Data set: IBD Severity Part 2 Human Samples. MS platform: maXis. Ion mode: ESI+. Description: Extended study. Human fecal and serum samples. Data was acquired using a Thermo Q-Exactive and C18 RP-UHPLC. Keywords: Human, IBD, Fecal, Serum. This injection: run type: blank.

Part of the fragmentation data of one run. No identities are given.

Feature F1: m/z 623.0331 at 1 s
    [289.9493, 5]
    [331.9550, 8]
    [353.9500, 4]
    [393.9715, 15]
    [413.9781, 9]
    [415.9668, 7]
    [455.9868, 23]
    [457.9854, 6]
    [475.9911, 14]
    [477.9895, 29]
    [540.0067, 79]
    [541.0067, 9]
    [558.0165, 30]
    [623.0327, 100]

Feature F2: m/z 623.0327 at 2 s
    [331.9559, 9]
    [349.9627, 5]
    [351.9611, 5]
    [393.9695, 17]
    [413.9840, 6]
    [415.9726, 15]
    [455.9874, 16]
    [457.9866, 5]
    [475.9936, 10]
    [477.9884, 32]
    [540.0068, 100]
    [541.0165, 8]
    [558.0157, 30]
    [623.0318, 93]

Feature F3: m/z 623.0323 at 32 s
    [291.9408, 8]
    [331.9507, 8]
    [393.9705, 13]
    [413.9794, 5]
    [415.9750, 11]
    [416.9624, 5]
    [455.9880, 9]
    [457.9802, 5]
    [475.9945, 16]
    [477.9901, 28]
    [540.0061, 78]
    [541.0132, 10]
    [558.0163, 23]
    [623.0330, 100]

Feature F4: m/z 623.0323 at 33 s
    [289.9440, 7]
    [331.9540, 7]
    [351.9605, 9]
    [393.9715, 18]
    [413.9786, 6]
    [415.9723, 8]
    [455.9882, 11]
    [475.9898, 14]
    [477.9879, 23]
    [478.9855, 5]
    [540.0060, 87]
    [541.0117, 12]
    [558.0182, 24]
    [623.0303, 100]

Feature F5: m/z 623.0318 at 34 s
    [331.9500, 5]
    [351.9591, 5]
    [393.9708, 14]
    [413.9760, 10]
    [415.9731, 10]
    [416.9756, 5]
    [455.9879, 22]
    [457.9802, 6]
    [475.9919, 17]
    [477.9898, 31]
    [540.0067, 94]
    [541.0071, 10]
    [558.0165, 28]
    [623.0312, 100]

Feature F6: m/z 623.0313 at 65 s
    [274.9279, 4]
    [289.9438, 7]
    [331.9514, 7]
    [393.9702, 20]
    [413.9747, 7]
    [415.9700, 7]
    [455.9875, 17]
    [457.9832, 5]
    [475.9953, 18]
    [477.9879, 28]
    [540.0049, 76]
    [541.0069, 13]
    [558.0162, 24]
    [623.0303, 100]

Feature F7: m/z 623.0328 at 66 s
    [331.9524, 7]
    [351.9574, 10]
    [373.9619, 8]
    [393.9703, 11]
    [413.9749, 13]
    [415.9716, 10]
    [455.9895, 17]
    [475.9908, 20]
    [477.9897, 33]
    [478.9863, 7]
    [540.0065, 94]
    [541.0088, 13]
    [558.0175, 32]
    [623.0326, 100]

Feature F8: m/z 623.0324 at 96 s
    [290.9297, 4]
    [331.9537, 6]
    [393.9717, 12]
    [413.9770, 9]
    [415.9725, 11]
    [455.9902, 10]
    [475.9962, 9]
    [477.9906, 27]
    [478.9896, 6]
    [540.0041, 73]
    [541.0089, 11]
    [558.0182, 27]
    [559.0207, 5]
    [623.0304, 100]

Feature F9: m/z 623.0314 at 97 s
    [290.9305, 5]
    [331.9500, 7]
    [353.9550, 4]
    [393.9709, 12]
    [413.9748, 11]
    [415.9697, 11]
    [455.9869, 19]
    [457.9819, 4]
    [475.9880, 14]
    [477.9904, 26]
    [540.0063, 75]
    [541.0038, 7]
    [558.0148, 23]
    [623.0323, 100]

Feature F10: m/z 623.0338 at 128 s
    [289.9439, 6]
    [331.9565, 5]
    [351.9577, 7]
    [393.9694, 13]
    [413.9754, 15]
    [415.9731, 7]
    [455.9877, 16]
    [475.9930, 18]
    [477.9902, 32]
    [478.9842, 5]
    [540.0062, 96]
    [541.0125, 13]
    [558.0137, 33]
    [623.0317, 100]

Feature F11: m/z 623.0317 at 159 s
    [331.9559, 7]
    [351.9604, 6]
    [393.9688, 14]
    [413.9739, 11]
    [415.9785, 8]
    [455.9868, 18]
    [475.9956, 14]
    [477.9903, 22]
    [478.9837, 6]
    [540.0078, 74]
    [541.0077, 6]
    [558.0178, 23]
    [559.0198, 5]
    [623.0312, 100]

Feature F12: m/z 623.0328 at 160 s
    [331.9516, 3]
    [333.9517, 4]
    [351.9616, 4]
    [393.9720, 8]
    [413.9733, 6]
    [415.9742, 8]
    [455.9895, 9]
    [475.9912, 15]
    [477.9890, 24]
    [540.0062, 70]
    [541.0068, 10]
    [558.0175, 22]
    [623.0324, 100]

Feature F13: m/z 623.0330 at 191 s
    [349.9679, 5]
    [351.9582, 8]
    [393.9698, 18]
    [413.9807, 6]
    [415.9711, 16]
    [455.9880, 13]
    [457.9853, 5]
    [475.9960, 19]
    [477.9882, 37]
    [478.9952, 5]
    [540.0057, 79]
    [541.0105, 14]
    [558.0187, 31]
    [623.0310, 100]

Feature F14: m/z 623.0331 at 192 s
    [289.9467, 7]
    [351.9632, 8]
    [391.9797, 5]
    [393.9689, 13]
    [413.9785, 13]
    [415.9757, 17]
    [455.9875, 22]
    [457.9823, 6]
    [475.9982, 18]
    [477.9890, 40]
    [540.0053, 96]
    [541.0071, 7]
    [558.0202, 25]
    [623.0315, 100]

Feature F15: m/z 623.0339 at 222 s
    [289.9458, 6]
    [331.9514, 10]
    [393.9709, 16]
    [413.9753, 16]
    [415.9729, 8]
    [455.9877, 16]
    [457.9816, 5]
    [475.9966, 24]
    [477.9897, 39]
    [478.9900, 7]
    [540.0061, 100]
    [541.0089, 11]
    [558.0160, 25]
    [623.0328, 90]

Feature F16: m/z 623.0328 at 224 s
    [289.9398, 6]
    [290.9260, 5]
    [331.9570, 7]
    [351.9561, 5]
    [393.9727, 18]
    [413.9784, 10]
    [415.9716, 13]
    [455.9872, 18]
    [475.9971, 17]
    [477.9898, 40]
    [540.0062, 100]
    [541.0065, 9]
    [558.0142, 32]
    [623.0309, 94]

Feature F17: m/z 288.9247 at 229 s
    [56.9656, 10]
    [58.9603, 10]
    [84.9594, 100]
    [102.9669, 9]
    [113.9852, 8]
    [132.9290, 14]
    [132.9632, 7]
    [140.9193, 11]
    [148.8983, 11]
    [152.9435, 9]
    [176.9367, 9]
    [182.8993, 9]
    [197.0095, 8]
    [216.9261, 8]

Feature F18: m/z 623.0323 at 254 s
    [289.9434, 6]
    [290.9283, 4]
    [331.9554, 10]
    [393.9706, 15]
    [413.9761, 8]
    [415.9744, 12]
    [455.9897, 13]
    [457.9784, 5]
    [475.9924, 19]
    [477.9871, 32]
    [540.0058, 85]
    [541.0079, 10]
    [558.0167, 27]
    [623.0321, 100]

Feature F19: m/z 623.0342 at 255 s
    [289.9418, 6]
    [331.9566, 7]
    [393.9704, 18]
    [413.9797, 10]
    [415.9721, 10]
    [455.9868, 18]
    [457.9803, 8]
    [475.9898, 12]
    [477.9879, 43]
    [478.9863, 7]
    [540.0065, 94]
    [541.0043, 10]
    [558.0174, 29]
    [623.0326, 100]

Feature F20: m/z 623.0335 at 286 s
    [331.9547, 6]
    [351.9589, 6]
    [373.9713, 4]
    [393.9713, 15]
    [413.9812, 9]
    [415.9724, 12]
    [455.9874, 15]
    [457.9810, 6]
    [475.9973, 14]
    [477.9904, 35]
    [540.0058, 87]
    [541.0098, 7]
    [558.0195, 25]
    [623.0314, 100]

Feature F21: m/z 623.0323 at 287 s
    [331.9529, 11]
    [351.9609, 9]
    [353.9534, 4]
    [373.9642, 6]
    [393.9721, 22]
    [413.9798, 11]
    [415.9726, 12]
    [455.9841, 17]
    [475.9941, 18]
    [477.9890, 28]
    [540.0052, 100]
    [541.0121, 10]
    [558.0149, 25]
    [623.0309, 100]

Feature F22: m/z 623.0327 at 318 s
    [331.9548, 10]
    [351.9627, 7]
    [353.9577, 5]
    [393.9744, 13]
    [413.9750, 9]
    [415.9732, 11]
    [455.9899, 14]
    [457.9878, 5]
    [475.9917, 18]
    [477.9911, 26]
    [540.0074, 88]
    [541.0072, 13]
    [558.0161, 22]
    [623.0320, 100]

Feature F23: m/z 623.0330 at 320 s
    [291.9427, 8]
    [331.9562, 8]
    [353.9559, 7]
    [393.9686, 18]
    [413.9785, 9]
    [415.9724, 19]
    [455.9874, 14]
    [457.9855, 6]
    [475.9956, 20]
    [477.9911, 42]
    [540.0068, 89]
    [541.0098, 11]
    [558.0155, 33]
    [623.0299, 100]

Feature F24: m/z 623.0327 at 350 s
    [125.9932, 5]
    [289.9429, 6]
    [351.9646, 5]
    [354.9424, 5]
    [393.9724, 17]
    [413.9773, 6]
    [415.9713, 9]
    [455.9880, 12]
    [475.9908, 14]
    [477.9873, 23]
    [540.0056, 80]
    [541.0102, 12]
    [558.0164, 25]
    [623.0313, 100]

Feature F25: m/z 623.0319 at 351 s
    [331.9543, 8]
    [351.9602, 8]
    [393.9714, 16]
    [413.9763, 8]
    [415.9719, 8]
    [455.9860, 15]
    [457.9865, 7]
    [475.9944, 23]
    [477.9901, 43]
    [540.0074, 89]
    [541.0142, 7]
    [558.0192, 29]
    [559.0245, 7]
    [623.0325, 100]

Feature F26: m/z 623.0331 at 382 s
    [331.9538, 6]
    [351.9614, 5]
    [393.9727, 17]
    [413.9800, 7]
    [415.9746, 9]
    [455.9870, 10]
    [457.9812, 4]
    [475.9938, 16]
    [477.9897, 32]
    [540.0068, 76]
    [541.0128, 13]
    [558.0150, 23]
    [559.0146, 5]
    [623.0317, 100]

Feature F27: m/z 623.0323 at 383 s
    [287.9477, 5]
    [331.9543, 4]
    [393.9695, 10]
    [413.9771, 6]
    [415.9684, 7]
    [455.9864, 11]
    [457.9820, 8]
    [475.9897, 14]
    [477.9927, 20]
    [478.9948, 5]
    [540.0070, 76]
    [541.0123, 6]
    [558.0167, 17]
    [623.0305, 100]

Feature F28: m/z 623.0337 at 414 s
    [125.9913, 5]
    [331.9543, 8]
    [393.9714, 15]
    [411.9831, 5]
    [413.9755, 6]
    [415.9706, 11]
    [455.9831, 9]
    [457.9856, 7]
    [475.9927, 15]
    [477.9928, 32]
    [540.0065, 95]
    [541.0102, 11]
    [558.0211, 29]
    [623.0322, 100]

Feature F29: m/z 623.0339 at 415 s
    [331.9573, 8]
    [351.9637, 7]
    [353.9628, 5]
    [393.9675, 17]
    [413.9780, 10]
    [415.9745, 15]
    [455.9875, 11]
    [475.9989, 18]
    [477.9893, 32]
    [520.0023, 5]
    [540.0067, 93]
    [541.0046, 10]
    [558.0178, 32]
    [623.0302, 100]

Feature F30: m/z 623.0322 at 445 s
    [331.9544, 9]
    [351.9595, 6]
    [371.9651, 5]
    [373.9599, 5]
    [393.9694, 13]
    [413.9764, 7]
    [415.9717, 10]
    [455.9869, 17]
    [475.9943, 16]
    [477.9901, 43]
    [540.0048, 82]
    [541.0136, 12]
    [558.0205, 28]
    [623.0320, 100]

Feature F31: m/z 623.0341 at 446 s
    [331.9591, 7]
    [351.9639, 7]
    [393.9707, 18]
    [395.9684, 6]
    [413.9779, 7]
    [415.9688, 10]
    [455.9886, 15]
    [457.9813, 6]
    [475.9905, 18]
    [477.9884, 28]
    [540.0058, 98]
    [541.0110, 14]
    [558.0192, 31]
    [623.0334, 100]

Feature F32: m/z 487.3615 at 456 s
    [154.9305, 5]
    [305.1574, 4]
    [487.3599, 100]

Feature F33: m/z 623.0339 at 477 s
    [247.9355, 5]
    [331.9528, 7]
    [351.9591, 7]
    [393.9743, 7]
    [413.9776, 8]
    [415.9731, 9]
    [455.9826, 15]
    [475.9899, 19]
    [477.9906, 28]
    [540.0057, 77]
    [541.0103, 10]
    [558.0159, 19]
    [602.0244, 5]
    [623.0306, 100]

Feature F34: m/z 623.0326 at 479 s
    [245.9375, 4]
    [331.9494, 8]
    [353.9565, 10]
    [393.9735, 19]
    [413.9771, 8]
    [415.9752, 11]
    [455.9884, 14]
    [475.9965, 15]
    [477.9859, 22]
    [540.0076, 82]
    [541.0038, 9]
    [558.0140, 22]
    [559.0234, 4]
    [623.0325, 100]

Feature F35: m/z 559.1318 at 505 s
    [73.0462, 2]
    [80.9493, 2]
    [82.9448, 2]
    [138.9042, 2]
    [158.9624, 1]
    [223.0623, 3]
    [224.0665, 3]
    [225.0510, 2]
    [226.0503, 2]
    [301.0814, 2]
    [301.2126, 2]
    [357.0698, 2]
    [559.1310, 100]

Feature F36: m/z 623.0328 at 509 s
    [289.9439, 4]
    [329.9573, 4]
    [331.9554, 7]
    [393.9702, 13]
    [413.9744, 8]
    [415.9715, 7]
    [435.9781, 4]
    [455.9911, 8]
    [475.9935, 10]
    [477.9882, 21]
    [540.0052, 73]
    [541.0071, 7]
    [558.0128, 28]
    [623.0302, 100]

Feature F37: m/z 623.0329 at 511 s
    [289.9410, 6]
    [331.9508, 7]
    [351.9608, 6]
    [352.9444, 4]
    [393.9751, 9]
    [413.9749, 9]
    [415.9698, 10]
    [455.9862, 18]
    [475.9928, 17]
    [477.9876, 26]
    [540.0059, 68]
    [541.0078, 9]
    [558.0167, 27]
    [623.0325, 100]

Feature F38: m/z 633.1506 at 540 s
    [162.9055, 1]
    [179.0694, 1]
    [207.0341, 1]
    [223.0649, 2]
    [225.0568, 1]
    [281.0533, 1]
    [283.0476, 1]
    [301.0528, 1]
    [355.0844, 1]
    [356.0726, 2]
    [357.0677, 4]
    [359.0806, 1]
    [371.1062, 1]
    [633.1483, 100]

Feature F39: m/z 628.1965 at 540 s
    [149.0455, 14]
    [167.0547, 12]
    [223.0627, 43]
    [225.0442, 16]
    [266.9985, 15]
    [281.0494, 16]
    [285.0095, 47]
    [299.0607, 28]
    [355.0706, 100]
    [356.0682, 34]
    [357.0630, 25]
    [359.0258, 39]
    [373.0831, 14]
    [429.0951, 16]

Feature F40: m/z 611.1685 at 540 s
    [73.0461, 31]
    [167.0539, 10]
    [223.0615, 21]
    [224.0668, 12]
    [267.0000, 10]
    [281.0521, 10]
    [285.0115, 40]
    [299.0596, 28]
    [341.0151, 10]
    [355.0686, 100]
    [356.0685, 11]
    [357.0676, 22]
    [359.0221, 15]
    [371.1024, 33]

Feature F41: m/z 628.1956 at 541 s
    [167.0536, 15]
    [223.0625, 47]
    [225.0410, 17]
    [281.0526, 11]
    [285.0071, 16]
    [286.0086, 15]
    [299.0607, 29]
    [355.0693, 100]
    [356.0680, 51]
    [357.0758, 24]
    [359.0397, 13]
    [360.0781, 11]
    [371.1051, 40]
    [429.0869, 24]

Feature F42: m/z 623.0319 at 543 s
    [125.9910, 4]
    [291.9356, 4]
    [351.9590, 5]
    [393.9661, 10]
    [413.9781, 3]
    [415.9791, 5]
    [455.9894, 10]
    [457.9787, 4]
    [475.9923, 12]
    [477.9911, 23]
    [540.0065, 62]
    [541.0134, 5]
    [558.0180, 20]
    [623.0305, 100]

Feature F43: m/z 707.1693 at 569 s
    [74.0493, 2]
    [82.9430, 2]
    [225.0611, 2]
    [226.9532, 2]
    [284.8123, 5]
    [302.8046, 2]
    [355.0653, 3]
    [357.0723, 7]
    [360.0240, 3]
    [371.1035, 2]
    [373.1034, 4]
    [707.1703, 100]

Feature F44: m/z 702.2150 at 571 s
    [73.0464, 17]
    [223.0654, 54]
    [225.0473, 18]
    [281.0534, 21]
    [285.0132, 22]
    [299.0614, 38]
    [341.0187, 29]
    [355.0694, 100]
    [356.0767, 34]
    [357.0734, 46]
    [359.0283, 53]
    [371.0996, 43]
    [372.1028, 20]
    [429.0876, 34]

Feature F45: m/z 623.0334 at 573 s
    [311.9488, 6]
    [331.9521, 5]
    [351.9645, 7]
    [393.9712, 18]
    [413.9756, 6]
    [415.9741, 10]
    [455.9844, 19]
    [475.9949, 20]
    [477.9925, 33]
    [478.9942, 7]
    [540.0070, 81]
    [541.0064, 10]
    [558.0167, 29]
    [623.0320, 100]

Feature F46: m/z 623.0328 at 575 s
    [269.9393, 8]
    [331.9550, 9]
    [353.9604, 6]
    [393.9740, 19]
    [413.9769, 14]
    [415.9736, 12]
    [455.9852, 9]
    [475.9949, 20]
    [477.9899, 29]
    [478.9798, 6]
    [540.0070, 88]
    [541.0049, 12]
    [558.0184, 26]
    [623.0322, 100]

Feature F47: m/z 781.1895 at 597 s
    [223.0662, 10]
    [299.0633, 5]
    [301.0608, 5]
    [355.0685, 20]
    [356.0712, 14]
    [357.0664, 19]
    [359.0283, 8]
    [360.0244, 5]
    [361.0252, 6]
    [371.1017, 13]
    [372.1028, 6]
    [430.0910, 7]
    [431.0851, 5]
    [781.1865, 100]

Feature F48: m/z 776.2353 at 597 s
    [223.0611, 26]
    [281.0524, 15]
    [297.0837, 12]
    [299.0628, 43]
    [300.0632, 12]
    [355.0691, 100]
    [356.0719, 35]
    [357.0693, 17]
    [359.0305, 33]
    [371.1004, 51]
    [372.1033, 18]
    [373.0961, 16]
    [429.0905, 22]
    [430.0878, 11]

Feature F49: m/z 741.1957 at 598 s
    [149.0447, 26]
    [167.0549, 24]
    [221.0843, 22]
    [239.0948, 38]
    [281.0509, 63]
    [299.0616, 100]
    [300.0607, 34]
    [341.0175, 34]
    [344.9761, 21]
    [355.0686, 31]
    [359.0317, 51]
    [415.0402, 47]
    [429.0902, 32]
    [503.1071, 23]

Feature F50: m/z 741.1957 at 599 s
    [73.0470, 23]
    [147.0644, 17]
    [149.0455, 35]
    [239.0940, 26]
    [281.0504, 48]
    [299.0615, 100]
    [300.0632, 29]
    [301.0605, 17]
    [341.0132, 20]
    [355.0723, 17]
    [359.0334, 40]
    [360.0338, 18]
    [415.0362, 23]
    [429.0893, 18]

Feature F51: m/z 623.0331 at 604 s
    [289.9441, 5]
    [331.9541, 5]
    [351.9591, 6]
    [393.9725, 22]
    [413.9745, 6]
    [415.9729, 13]
    [455.9866, 15]
    [457.9801, 8]
    [475.9900, 15]
    [477.9881, 41]
    [540.0067, 98]
    [541.0090, 12]
    [558.0159, 25]
    [623.0325, 100]

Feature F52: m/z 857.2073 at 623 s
    [301.0630, 9]
    [355.0715, 24]
    [356.0744, 20]
    [357.0716, 20]
    [358.0719, 15]
    [359.0296, 8]
    [362.0276, 7]
    [373.0987, 9]
    [375.1015, 12]
    [431.0800, 9]
    [432.0874, 8]
    [448.1144, 9]
    [855.2034, 100]
    [857.2081, 74]

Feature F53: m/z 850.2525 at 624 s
    [223.0642, 17]
    [281.0512, 12]
    [297.0821, 11]
    [299.0619, 27]
    [355.0701, 100]
    [356.0713, 36]
    [357.0669, 21]
    [359.0286, 22]
    [371.1009, 64]
    [372.1017, 21]
    [373.0972, 12]
    [429.0880, 31]
    [430.0898, 13]
    [445.1207, 18]

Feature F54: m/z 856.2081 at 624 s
    [223.0644, 16]
    [355.0702, 62]
    [356.0731, 48]
    [357.0676, 80]
    [358.0701, 22]
    [359.0305, 17]
    [360.0256, 18]
    [371.1017, 36]
    [372.1017, 29]
    [373.1004, 42]
    [374.0992, 19]
    [429.0878, 18]
    [431.0909, 36]
    [856.2104, 100]

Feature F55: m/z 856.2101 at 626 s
    [285.0043, 21]
    [355.0715, 76]
    [356.0721, 62]
    [357.0679, 59]
    [358.0704, 28]
    [359.0320, 27]
    [371.0998, 27]
    [372.1000, 34]
    [373.0986, 57]
    [374.0995, 21]
    [430.0905, 21]
    [431.0888, 45]
    [447.1209, 24]
    [856.2078, 100]

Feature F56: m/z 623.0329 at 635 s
    [197.0786, 5]
    [331.9498, 8]
    [351.9584, 5]
    [353.9571, 14]
    [393.9707, 18]
    [413.9776, 12]
    [415.9726, 13]
    [455.9915, 18]
    [475.9948, 27]
    [477.9890, 38]
    [540.0049, 99]
    [541.0140, 16]
    [558.0178, 31]
    [623.0320, 100]

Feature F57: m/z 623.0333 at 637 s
    [290.9260, 8]
    [331.9479, 8]
    [351.9568, 10]
    [393.9681, 13]
    [413.9723, 8]
    [415.9713, 12]
    [416.9621, 8]
    [455.9855, 8]
    [475.9937, 16]
    [477.9899, 46]
    [540.0040, 100]
    [541.0076, 14]
    [558.0204, 33]
    [623.0300, 92]

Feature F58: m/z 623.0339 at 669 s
    [133.9829, 8]
    [184.8910, 9]
    [206.8968, 6]
    [216.9329, 6]
    [237.1134, 7]
    [393.9642, 13]
    [455.9786, 7]
    [475.9926, 9]
    [477.9892, 21]
    [540.0001, 46]
    [541.0052, 10]
    [558.0224, 18]
    [621.4053, 8]
    [623.0275, 100]

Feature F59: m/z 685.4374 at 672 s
    [685.4360, 100]

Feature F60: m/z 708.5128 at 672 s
    [106.9638, 6]
    [226.9463, 6]
    [439.2001, 6]
    [495.2642, 58]
    [496.2663, 26]
    [551.3295, 100]
    [552.3297, 52]
    [553.3361, 9]
    [607.3906, 99]
    [608.3971, 46]
    [609.3986, 10]
    [663.4539, 93]
    [664.4594, 61]
    [665.4655, 9]

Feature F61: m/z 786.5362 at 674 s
    [122.0975, 34]
    [123.0966, 5]
    [124.0867, 100]
    [125.0882, 11]
    [311.1510, 4]
    [495.2689, 19]
    [551.3315, 29]
    [552.3260, 8]
    [607.3888, 27]
    [608.3897, 17]
    [609.3837, 5]
    [663.4500, 50]
    [664.4583, 23]
    [665.4685, 6]

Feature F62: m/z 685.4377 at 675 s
    [685.4353, 100]

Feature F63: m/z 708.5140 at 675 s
    [216.9226, 5]
    [439.2059, 7]
    [495.2632, 41]
    [496.2712, 14]
    [551.3286, 79]
    [552.3331, 22]
    [553.3369, 9]
    [607.3929, 96]
    [608.3968, 43]
    [609.3917, 9]
    [663.4548, 100]
    [664.4587, 50]
    [665.4600, 9]
    [708.5161, 7]

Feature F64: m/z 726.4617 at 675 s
    [685.4349, 100]
    [686.4384, 50]
    [687.4425, 12]

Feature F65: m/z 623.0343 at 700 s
    [80.9475, 23]
    [90.9771, 12]
    [132.9884, 12]
    [137.0552, 10]
    [216.9231, 21]
    [351.9625, 11]
    [416.9561, 11]
    [475.9932, 18]
    [477.9905, 32]
    [540.0059, 69]
    [540.9996, 15]
    [558.0112, 16]
    [621.3730, 10]
    [623.0303, 100]

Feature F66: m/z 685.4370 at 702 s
    [80.9481, 3]
    [148.9324, 3]
    [208.8911, 2]
    [211.0406, 3]
    [216.9176, 2]
    [218.9212, 2]
    [226.9501, 4]
    [296.1049, 2]
    [299.1126, 2]
    [311.1413, 3]
    [352.1957, 2]
    [683.4337, 2]
    [683.5950, 2]
    [685.4358, 100]

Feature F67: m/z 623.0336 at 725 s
    [158.9651, 16]
    [200.9519, 7]
    [216.9228, 29]
    [226.9521, 36]
    [413.9727, 10]
    [455.9870, 12]
    [457.9861, 10]
    [476.0022, 16]
    [477.9991, 22]
    [540.0059, 66]
    [541.0084, 10]
    [558.0240, 25]
    [559.0249, 10]
    [623.0317, 100]

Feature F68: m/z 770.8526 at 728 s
    [158.9628, 13]
    [226.9514, 100]
    [227.9557, 4]
    [294.9385, 10]
    [362.9272, 38]
    [430.9118, 17]

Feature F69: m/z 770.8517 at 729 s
    [158.9672, 14]
    [200.9535, 5]
    [226.9518, 100]
    [228.9521, 5]
    [280.8895, 5]
    [294.9399, 21]
    [362.9261, 41]
    [430.9130, 11]
    [431.9169, 4]
    [498.9085, 5]

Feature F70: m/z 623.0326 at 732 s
    [125.9921, 6]
    [351.9674, 7]
    [393.9694, 8]
    [413.9760, 8]
    [415.9719, 14]
    [455.9935, 6]
    [475.9969, 15]
    [477.9908, 36]
    [478.9850, 9]
    [540.0071, 99]
    [541.0048, 12]
    [558.0178, 28]
    [559.0237, 5]
    [623.0314, 100]

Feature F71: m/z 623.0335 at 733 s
    [331.9542, 7]
    [351.9609, 6]
    [393.9702, 13]
    [413.9739, 5]
    [415.9722, 9]
    [455.9880, 9]
    [457.9875, 5]
    [475.9933, 12]
    [477.9895, 27]
    [478.9798, 4]
    [540.0063, 72]
    [541.0067, 8]
    [558.0206, 23]
    [623.0307, 100]
